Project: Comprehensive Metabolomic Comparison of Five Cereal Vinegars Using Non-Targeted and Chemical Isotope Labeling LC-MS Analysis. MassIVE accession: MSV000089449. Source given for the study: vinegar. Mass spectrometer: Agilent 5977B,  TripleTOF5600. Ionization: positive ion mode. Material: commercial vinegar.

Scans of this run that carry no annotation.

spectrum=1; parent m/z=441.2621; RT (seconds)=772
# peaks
185.163 = 100
213.155 = 97
197.127 = 65
169.133 = 61
86.098 = 60
310.210 = 48
70.068 = 42
215.142 = 35
229.156 = 30
296.138 = 21
217.143 = 18
188.082 = 17
116.069 = 16
72.082 = 15
279.109 = 15
231.155 = 14
326.245 = 11
216.148 = 9
177.056 = 8
118.069 = 7
177.065 = 4

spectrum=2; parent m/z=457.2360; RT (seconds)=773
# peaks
201.130 = 100
354.175 = 78
86.100 = 59
70.066 = 59
360.191 = 49
116.067 = 48
337.140 = 47
326.156 = 46
110.071 = 40
309.093 = 34
209.092 = 19
413.222 = 13
310.114 = 11
229.121 = 10
178.070 = 9

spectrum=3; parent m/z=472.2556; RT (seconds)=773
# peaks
472.251 = 100
211.092 = 61
454.322 = 36
454.206 = 30
115.094 = 20
297.161 = 19
70.069 = 18
213.123 = 16
209.132 = 16
367.145 = 16
352.092 = 16
159.074 = 14
278.139 = 14
260.149 = 14
239.042 = 13
214.128 = 12
120.084 = 12
454.197 = 12
184.134 = 11
84.081 = 10
147.078 = 10
116.067 = 9

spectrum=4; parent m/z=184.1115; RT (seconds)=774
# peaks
169.086 = 100
184.109 = 69
141.071 = 60
168.079 = 57
167.070 = 49
115.049 = 21
143.073 = 21
128.061 = 18
139.051 = 13
153.057 = 11
166.063 = 9
156.090 = 8
154.055 = 8
166.069 = 6

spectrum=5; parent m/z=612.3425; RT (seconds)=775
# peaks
612.334 = 100
594.229 = 76
213.159 = 76
383.252 = 64
185.165 = 53
352.207 = 44
355.057 = 39
312.228 = 39
566.178 = 37
356.076 = 34
300.068 = 32
357.060 = 30
267.001 = 26
356.052 = 25
509.286 = 24
500.155 = 23
222.077 = 23
389.207 = 21
592.244 = 19
240.131 = 16
147.069 = 16
284.192 = 13

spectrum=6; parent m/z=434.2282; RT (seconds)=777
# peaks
263.139 = 100
434.225 = 48
70.067 = 39
144.101 = 32
229.154 = 24
241.150 = 12
120.080 = 9
275.134 = 8
362.178 = 7
98.095 = 6
269.141 = 6
264.129 = 6
132.077 = 6
178.087 = 5
167.076 = 5
139.089 = 5
126.058 = 4
98.055 = 4
269.156 = 3

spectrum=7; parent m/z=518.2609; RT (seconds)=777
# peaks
120.080 = 100
373.190 = 99
419.193 = 83
219.148 = 72
401.182 = 65
247.133 = 59
501.240 = 36
219.137 = 36
70.067 = 34
419.208 = 33
355.184 = 30
226.117 = 24
419.166 = 22
261.146 = 17
86.101 = 15
355.162 = 10
296.119 = 9
72.080 = 9

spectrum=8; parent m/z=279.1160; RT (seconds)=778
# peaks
149.023 = 100
201.046 = 16
121.028 = 9
231.110 = 6
65.040 = 4

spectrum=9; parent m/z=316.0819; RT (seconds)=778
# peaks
165.016 = 100
121.028 = 73
135.044 = 68
65.040 = 33
106.064 = 24
298.071 = 13
79.057 = 13
252.063 = 12
93.037 = 11
316.082 = 10
170.061 = 10
209.057 = 10
270.143 = 9
97.034 = 8
152.072 = 8
97.026 = 8
152.059 = 7
221.166 = 6
171.110 = 5
72.082 = 5
129.104 = 4
228.097 = 4

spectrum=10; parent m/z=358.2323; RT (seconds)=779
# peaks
144.103 = 100
187.145 = 83
70.067 = 32
86.096 = 29
341.103 = 16
142.120 = 15
312.082 = 12
197.126 = 12
265.060 = 11
143.111 = 10
116.064 = 9
86.064 = 8
134.110 = 8
199.138 = 7
168.075 = 7
91.061 = 7
199.148 = 5
199.170 = 5
197.132 = 5
74.055 = 5
166.075 = 4
56.058 = 4

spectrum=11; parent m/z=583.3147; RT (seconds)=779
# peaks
245.113 = 100
246.117 = 65
70.067 = 14
227.099 = 8
86.098 = 4

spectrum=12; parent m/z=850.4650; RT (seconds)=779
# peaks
520.310 = 100
648.369 = 95
421.245 = 68
424.258 = 47
850.463 = 40
626.350 = 32
322.175 = 24
393.256 = 21
197.127 = 19
296.195 = 19
313.159 = 19
169.135 = 18
331.154 = 18
430.231 = 15
203.101 = 14
268.212 = 13
492.308 = 13
313.218 = 11
228.133 = 10
396.253 = 9
648.317 = 8
537.357 = 7

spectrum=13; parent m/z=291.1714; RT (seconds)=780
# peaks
70.067 = 100
194.122 = 29
120.081 = 27
291.170 = 18
103.054 = 4
217.135 = 3

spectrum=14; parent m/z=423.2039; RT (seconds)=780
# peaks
423.201 = 100
162.104 = 43
361.207 = 34
211.074 = 13
405.197 = 13
110.070 = 12
360.178 = 12
360.163 = 9
183.082 = 7
120.080 = 6
155.085 = 5
197.055 = 5
70.064 = 4
253.094 = 3
225.132 = 3
207.116 = 2

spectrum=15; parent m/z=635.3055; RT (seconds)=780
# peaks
203.101 = 100
598.262 = 77
204.107 = 48
226.116 = 45
597.263 = 43
551.269 = 41
217.128 = 36
471.260 = 29
452.235 = 28
70.067 = 28
389.167 = 26
136.071 = 24
261.126 = 23
181.097 = 21
360.209 = 20
570.256 = 17
209.096 = 15
470.231 = 15
442.261 = 15
389.195 = 14
278.158 = 13
615.279 = 13

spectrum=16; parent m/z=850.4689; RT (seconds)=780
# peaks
520.312 = 100
648.368 = 79
424.253 = 66
421.236 = 56
626.355 = 51
430.229 = 34
322.175 = 28
393.251 = 26
169.131 = 23
314.139 = 13
203.111 = 13
331.157 = 13
268.208 = 12
197.126 = 12
492.341 = 12
313.143 = 11
331.175 = 10
197.135 = 7
70.066 = 7
228.132 = 6
396.257 = 5
296.205 = 5

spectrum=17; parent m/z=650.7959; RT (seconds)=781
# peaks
279.135 = 100
337.150 = 41
442.196 = 27
360.200 = 21
70.068 = 21
441.223 = 18
217.133 = 17
581.288 = 17
258.110 = 17
360.182 = 17
338.129 = 14
195.068 = 13
582.258 = 13
423.195 = 10
209.092 = 9
84.048 = 9
376.185 = 9
374.162 = 9
582.228 = 8
208.111 = 8
233.122 = 7
199.112 = 7

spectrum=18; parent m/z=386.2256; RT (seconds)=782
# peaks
386.224 = 100
70.066 = 92
340.150 = 73
227.105 = 73
199.103 = 69
271.172 = 58
178.069 = 41
177.056 = 41
341.103 = 33
160.129 = 28
368.201 = 25
271.146 = 22
181.073 = 18
86.098 = 16
176.103 = 12
171.112 = 12
69.072 = 11
224.135 = 7
200.116 = 6
197.129 = 6
197.141 = 6
112.036 = 5

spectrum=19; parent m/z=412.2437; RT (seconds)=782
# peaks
371.190 = 100
181.097 = 29
209.087 = 13
188.096 = 13
70.068 = 13
186.148 = 6
271.128 = 6
86.099 = 5
394.253 = 5
394.278 = 5
212.139 = 5

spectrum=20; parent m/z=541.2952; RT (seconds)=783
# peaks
254.144 = 100
410.208 = 81
197.129 = 70
129.068 = 45
186.090 = 40
353.175 = 39
86.098 = 35
309.105 = 29
281.151 = 28
215.134 = 28
143.113 = 28
243.132 = 26
240.098 = 23
302.215 = 22
300.158 = 22
300.172 = 22
269.051 = 21
236.101 = 19
225.112 = 19
325.198 = 15
299.162 = 14
84.047 = 12

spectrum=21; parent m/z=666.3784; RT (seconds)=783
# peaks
442.258 = 100
666.371 = 75
520.309 = 49
421.241 = 33
169.131 = 29
246.143 = 25
520.335 = 22
322.168 = 18
197.124 = 17
322.182 = 14
421.262 = 13
393.261 = 12
70.067 = 10
492.302 = 9
520.361 = 7
496.763 = 7
147.079 = 6
380.105 = 6
296.197 = 5
130.048 = 5
462.185 = 4
454.225 = 4

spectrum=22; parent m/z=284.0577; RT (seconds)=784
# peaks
225.023 = 100
243.032 = 34
72.939 = 17
168.994 = 17
126.984 = 16
207.007 = 14
174.983 = 13
223.008 = 9
152.999 = 9
176.997 = 9
112.967 = 8
120.972 = 7
140.967 = 7
136.972 = 7
55.938 = 7
146.990 = 6
108.969 = 6
70.960 = 6
138.983 = 5
192.998 = 5
98.956 = 5
152.960 = 5

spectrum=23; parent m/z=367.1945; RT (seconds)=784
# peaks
349.168 = 100
288.203 = 73
350.193 = 64
306.222 = 45
156.077 = 32
306.196 = 30
267.178 = 28
169.099 = 28
244.176 = 27
110.071 = 25
207.097 = 25
198.138 = 24
173.099 = 23
270.175 = 21
142.076 = 20
141.052 = 20
212.118 = 19
188.110 = 18
349.205 = 16
147.083 = 16
81.072 = 15
128.066 = 15

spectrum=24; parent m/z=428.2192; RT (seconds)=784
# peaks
410.180 = 100
70.068 = 53
227.055 = 41
136.082 = 32
86.098 = 25
119.050 = 24
208.143 = 24
410.114 = 22
151.122 = 20
136.070 = 19
120.082 = 18
263.113 = 18
70.063 = 9
166.090 = 7
72.085 = 5

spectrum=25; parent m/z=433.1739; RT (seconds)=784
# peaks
433.174 = 100
245.034 = 16
120.076 = 14
354.145 = 14
140.994 = 13
387.183 = 12
156.974 = 11
205.074 = 11
360.123 = 10
86.099 = 8
416.182 = 8
415.187 = 8
205.087 = 7
240.121 = 6
220.090 = 6
203.082 = 5
415.211 = 5
387.174 = 5
137.104 = 4
290.219 = 4
70.069 = 4
245.026 = 4

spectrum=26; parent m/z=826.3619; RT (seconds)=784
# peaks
826.362 = 100
711.286 = 92
338.135 = 30
683.300 = 28
217.132 = 25
711.320 = 23
360.190 = 17
467.188 = 11
356.145 = 11
259.099 = 10
564.222 = 9
467.167 = 8
241.082 = 7
683.353 = 7
711.349 = 6
711.364 = 6
637.201 = 4
564.248 = 4
209.093 = 4
546.247 = 4
466.198 = 4
439.185 = 4

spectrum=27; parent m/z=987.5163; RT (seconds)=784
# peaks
775.391 = 100
987.507 = 85
355.163 = 67
421.244 = 40
567.268 = 19
213.122 = 16
775.444 = 14
872.462 = 11
567.295 = 9
514.279 = 8
647.366 = 5

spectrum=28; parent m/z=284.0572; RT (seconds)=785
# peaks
225.019 = 100
168.993 = 50
243.031 = 37
126.981 = 29
174.983 = 26
72.938 = 22
223.002 = 20
152.998 = 19
114.943 = 14
150.980 = 14
128.965 = 13
176.996 = 13
120.973 = 13
207.007 = 13
70.959 = 13
55.938 = 9
56.943 = 8
124.965 = 6
125.004 = 5
110.950 = 4
82.959 = 4
79.056 = 4

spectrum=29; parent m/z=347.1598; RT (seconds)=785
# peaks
154.087 = 100
126.091 = 31
347.165 = 21
301.159 = 21
231.107 = 9
84.046 = 7
186.159 = 6
233.113 = 5
120.082 = 5
72.081 = 4
186.093 = 4
329.155 = 3

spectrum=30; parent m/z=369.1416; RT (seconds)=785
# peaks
369.143 = 100
222.074 = 60
351.137 = 41
120.080 = 12
269.097 = 12
136.084 = 9
115.049 = 8
70.064 = 5
153.029 = 5
142.083 = 4

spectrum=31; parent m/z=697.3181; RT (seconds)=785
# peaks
582.252 = 100
227.102 = 56
697.324 = 50
489.229 = 36
374.173 = 36
554.254 = 23
199.105 = 23
342.168 = 21
453.216 = 19
324.158 = 15
346.171 = 13
120.082 = 12
245.132 = 12
217.133 = 10
509.187 = 10
70.066 = 7
342.151 = 7
425.223 = 5
213.125 = 5
181.100 = 4
679.323 = 4
356.167 = 3

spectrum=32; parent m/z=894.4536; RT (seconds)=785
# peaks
894.461 = 100
651.337 = 57
409.212 = 41
244.127 = 38
381.218 = 20
522.282 = 18
173.125 = 15
147.077 = 13
522.318 = 13
651.291 = 10
373.171 = 9
849.390 = 8
752.271 = 8
706.227 = 7
373.193 = 7
363.209 = 7
651.362 = 5
651.377 = 5
227.100 = 4
70.068 = 4
355.168 = 4
345.188 = 4

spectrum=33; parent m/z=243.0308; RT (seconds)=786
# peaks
227.128 = 100
225.038 = 75
168.992 = 43
126.985 = 38
225.010 = 38
207.002 = 36
133.093 = 29
131.079 = 29
72.938 = 28
56.973 = 25
70.066 = 21
148.114 = 20
99.042 = 8

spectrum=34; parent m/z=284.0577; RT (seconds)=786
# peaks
225.022 = 100
243.029 = 46
168.994 = 33
126.983 = 17
72.939 = 15
174.982 = 10
207.014 = 10
150.983 = 9
177.000 = 8
56.944 = 7
120.973 = 7
223.003 = 7
128.963 = 6
70.959 = 6
152.998 = 5
55.937 = 5
181.030 = 4
126.947 = 4
187.004 = 4
96.973 = 4
110.951 = 4
151.019 = 4

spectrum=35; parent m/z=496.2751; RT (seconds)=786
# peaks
144.103 = 100
353.178 = 46
254.151 = 29
225.115 = 28
255.139 = 26
455.102 = 23
86.098 = 20
70.067 = 16
478.265 = 16
84.048 = 14
268.157 = 11
455.074 = 10
283.110 = 8
101.073 = 8
129.068 = 7
225.133 = 7
197.133 = 7
181.100 = 7
382.211 = 6
381.205 = 6
84.079 = 6
101.065 = 3

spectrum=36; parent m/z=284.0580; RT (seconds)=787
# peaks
225.019 = 100
168.992 = 42
243.030 = 38
126.985 = 22
72.938 = 14
174.984 = 11
150.983 = 10
152.996 = 9
207.008 = 9
176.999 = 8
56.945 = 7
223.004 = 7
120.974 = 6
140.961 = 5
192.995 = 5
154.982 = 5
128.963 = 5
70.960 = 4
82.959 = 4
181.031 = 4
222.992 = 4
112.969 = 4

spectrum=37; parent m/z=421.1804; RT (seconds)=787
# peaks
383.162 = 100
401.174 = 42
233.075 = 38
337.156 = 18
339.169 = 16
215.064 = 12
355.165 = 12
301.135 = 9
319.146 = 9
231.081 = 7
213.069 = 6
365.156 = 6
197.054 = 4
187.070 = 4
403.153 = 4
171.101 = 3
385.222 = 3

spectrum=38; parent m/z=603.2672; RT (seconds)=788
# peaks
415.163 = 100
227.058 = 63
209.049 = 20
245.069 = 4
153.021 = 3

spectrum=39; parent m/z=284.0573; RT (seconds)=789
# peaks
225.020 = 100
243.030 = 40
168.995 = 36
126.985 = 22
207.012 = 18
174.982 = 14
72.938 = 12
120.974 = 9
56.947 = 8
176.998 = 7
122.988 = 7
150.976 = 6
70.961 = 6
138.987 = 5
180.999 = 5
174.992 = 5
179.013 = 4
154.983 = 4
152.993 = 4
55.936 = 4
128.962 = 4
124.969 = 4

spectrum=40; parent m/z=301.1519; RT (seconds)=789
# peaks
176.107 = 100
158.095 = 34
301.154 = 23
119.072 = 14
143.073 = 13
139.084 = 12
130.065 = 7
70.067 = 6
118.064 = 6
131.048 = 6
243.027 = 6
164.135 = 6
117.056 = 4
129.065 = 4
156.080 = 3

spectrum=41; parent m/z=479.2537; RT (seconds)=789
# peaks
398.190 = 100
86.096 = 31
228.115 = 25
223.150 = 23
110.066 = 22
247.126 = 22
301.137 = 18
366.155 = 18
356.170 = 18
197.124 = 16
302.161 = 16
284.100 = 16
134.047 = 15
443.124 = 15
443.255 = 15
442.206 = 15
110.078 = 15
137.065 = 14
195.063 = 13
192.055 = 13
201.128 = 10
183.144 = 9

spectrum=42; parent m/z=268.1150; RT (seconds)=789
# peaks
209.051 = 100
153.025 = 51
227.053 = 43
165.024 = 35
191.041 = 31
119.014 = 22
161.037 = 15
135.017 = 12
224.135 = 11
56.969 = 10
182.095 = 9
163.028 = 8
163.043 = 8
71.954 = 8
93.002 = 7
196.100 = 6
181.098 = 6
179.043 = 6
82.981 = 6
134.067 = 5
110.978 = 5
171.035 = 4

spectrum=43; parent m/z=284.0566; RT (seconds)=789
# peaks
225.022 = 100
243.032 = 33
168.993 = 32
126.984 = 21
207.007 = 14
150.984 = 12
72.939 = 10
138.985 = 10
153.003 = 8
174.980 = 7
176.999 = 6
79.054 = 6
112.971 = 5
152.964 = 5
126.949 = 5
187.004 = 5
56.946 = 5
181.033 = 5
128.962 = 5
141.001 = 5
70.958 = 5
114.946 = 5

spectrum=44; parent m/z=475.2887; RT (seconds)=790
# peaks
229.152 = 100
120.080 = 19
70.068 = 18
219.144 = 16
247.149 = 4
227.054 = 4
332.185 = 4
272.081 = 3
259.033 = 3

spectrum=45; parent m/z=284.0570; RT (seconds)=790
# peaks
225.019 = 100
243.035 = 42
168.993 = 21
223.010 = 18
207.012 = 17
72.939 = 15
174.982 = 14
126.986 = 11
176.995 = 9
150.983 = 8
56.944 = 8
70.959 = 8
105.032 = 8
101.940 = 7
154.980 = 6
151.018 = 6
82.959 = 6
206.996 = 6
267.174 = 5
164.964 = 5
134.988 = 5
55.938 = 5

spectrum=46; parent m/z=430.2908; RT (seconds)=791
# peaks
158.119 = 100
412.118 = 22
86.097 = 18
112.115 = 13
285.179 = 12
271.207 = 12
412.141 = 11
222.078 = 11
155.992 = 9
224.014 = 8
299.189 = 6
197.130 = 5
70.070 = 5
156.080 = 5
156.106 = 5
394.118 = 4

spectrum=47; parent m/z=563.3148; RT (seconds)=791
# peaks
226.118 = 100
563.312 = 23
86.096 = 14
450.179 = 14
70.069 = 12
545.186 = 10
545.244 = 10
420.190 = 9
338.214 = 8
289.125 = 7
279.138 = 5

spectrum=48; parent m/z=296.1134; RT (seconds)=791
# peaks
165.018 = 100
149.021 = 25
65.039 = 20
121.026 = 18
86.099 = 10
250.112 = 4
65.046 = 3

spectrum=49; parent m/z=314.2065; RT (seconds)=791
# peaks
144.100 = 100
227.057 = 97
70.067 = 50
209.049 = 45
281.053 = 20
212.101 = 17
191.037 = 16
154.067 = 14
210.032 = 11
119.014 = 8
96.047 = 4
86.097 = 4

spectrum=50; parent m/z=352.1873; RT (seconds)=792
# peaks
195.149 = 100
241.153 = 74
178.116 = 47
224.130 = 28
253.114 = 22
150.129 = 18
139.082 = 16
252.106 = 14
251.143 = 11
244.139 = 11
71.087 = 9
70.067 = 9
253.130 = 8
205.136 = 7
102.052 = 7
122.058 = 7
93.069 = 7
150.089 = 6
306.189 = 6
152.140 = 4
108.084 = 4
94.069 = 3

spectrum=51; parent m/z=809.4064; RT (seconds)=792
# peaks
376.183 = 100
279.133 = 25
809.414 = 12
791.367 = 3

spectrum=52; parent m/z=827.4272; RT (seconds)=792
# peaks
827.426 = 100
712.310 = 24
684.299 = 14
583.299 = 9
711.301 = 8
226.120 = 7
245.123 = 6
564.231 = 6
340.177 = 5
217.131 = 5
360.184 = 5
470.222 = 5
373.168 = 5
824.774 = 5
338.139 = 4
583.328 = 4
712.270 = 4
244.128 = 3
339.206 = 2
211.138 = 2
455.272 = 2
342.168 = 2

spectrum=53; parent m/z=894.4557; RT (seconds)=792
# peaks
894.451 = 100
650.347 = 91
409.207 = 48
522.291 = 41
381.207 = 30
173.127 = 13
391.185 = 7
494.299 = 7
245.112 = 6
155.122 = 5
363.207 = 5
296.112 = 5
355.154 = 5
539.304 = 5
373.177 = 4
469.226 = 4
86.100 = 3

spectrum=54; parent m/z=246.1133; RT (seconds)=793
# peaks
86.098 = 100
121.059 = 43
200.096 = 41
77.038 = 33
103.055 = 28
121.068 = 21
144.078 = 17
70.068 = 16
128.102 = 15
184.071 = 13
87.046 = 12
79.059 = 11
122.063 = 7
104.055 = 7
77.043 = 6
128.062 = 4

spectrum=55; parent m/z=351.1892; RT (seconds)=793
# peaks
351.190 = 100
252.118 = 77
333.139 = 26
206.107 = 13
195.110 = 10
333.237 = 10
305.218 = 9
129.066 = 9
287.161 = 9
140.069 = 6
139.035 = 4
131.070 = 4
120.077 = 4
315.197 = 3
304.055 = 3

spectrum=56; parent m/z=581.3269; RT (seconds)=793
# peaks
353.177 = 100
325.177 = 76
466.273 = 47
491.166 = 45
240.085 = 36
259.211 = 31
537.267 = 25
466.238 = 24
240.105 = 21
86.097 = 16
353.196 = 15
167.093 = 14
268.117 = 13
325.206 = 10
323.168 = 10
70.071 = 9
521.195 = 6
223.065 = 4
177.053 = 4

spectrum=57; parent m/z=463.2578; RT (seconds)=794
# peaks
360.195 = 100
354.180 = 81
70.068 = 71
86.100 = 55
226.115 = 51
229.153 = 46
185.162 = 36
72.086 = 29
338.120 = 28
263.124 = 24
263.142 = 24
451.205 = 24
243.123 = 23
304.186 = 20
259.211 = 18
212.110 = 16
136.078 = 13
199.147 = 11
171.149 = 10
126.057 = 8
337.160 = 7
281.051 = 6

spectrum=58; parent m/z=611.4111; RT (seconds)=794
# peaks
312.228 = 100
213.159 = 100
425.311 = 86
185.163 = 86
86.099 = 32
187.110 = 26
259.196 = 23
266.991 = 21
356.072 = 17
221.083 = 17
160.130 = 14
300.200 = 14
187.100 = 12
335.231 = 12
593.236 = 10
529.149 = 10
282.054 = 9
355.070 = 8
259.212 = 8
197.126 = 8
267.209 = 7
312.253 = 6

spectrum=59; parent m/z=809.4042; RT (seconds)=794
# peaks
376.185 = 100
279.131 = 21
809.412 = 18
245.104 = 5
791.264 = 5
625.270 = 3
321.137 = 3
70.069 = 3

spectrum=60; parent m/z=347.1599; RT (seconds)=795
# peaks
154.085 = 100
126.092 = 64
301.160 = 54
347.160 = 27
174.108 = 12
84.082 = 10
301.110 = 6
120.084 = 6
217.097 = 5
79.054 = 5
158.063 = 4
151.043 = 4
132.075 = 4

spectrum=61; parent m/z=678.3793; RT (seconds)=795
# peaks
244.128 = 100
407.272 = 32
435.259 = 32
563.325 = 30
294.183 = 24
199.178 = 24
86.097 = 22
563.299 = 18
227.099 = 16
226.111 = 16
407.255 = 15
355.238 = 15
661.386 = 15
211.094 = 14
147.073 = 13
70.068 = 9
322.173 = 9
470.293 = 7
435.242 = 7
226.124 = 7
242.144 = 6
181.091 = 6

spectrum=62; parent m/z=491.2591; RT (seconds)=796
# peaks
230.153 = 100
281.146 = 95
473.286 = 82
229.152 = 76
342.170 = 58
380.216 = 49
70.068 = 47
263.134 = 41
249.061 = 40
234.113 = 38
120.080 = 34
325.154 = 34
148.063 = 31
263.108 = 31
218.099 = 28
201.131 = 27
342.188 = 23
136.074 = 22
151.040 = 15
130.062 = 14
119.057 = 14
473.264 = 14

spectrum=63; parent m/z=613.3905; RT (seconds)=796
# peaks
415.250 = 100
268.165 = 34
155.080 = 30
613.396 = 23
397.242 = 16
466.315 = 8
300.188 = 7
148.097 = 7
240.169 = 6
261.179 = 5
243.167 = 5
415.167 = 4
70.067 = 4
466.284 = 3
339.236 = 3
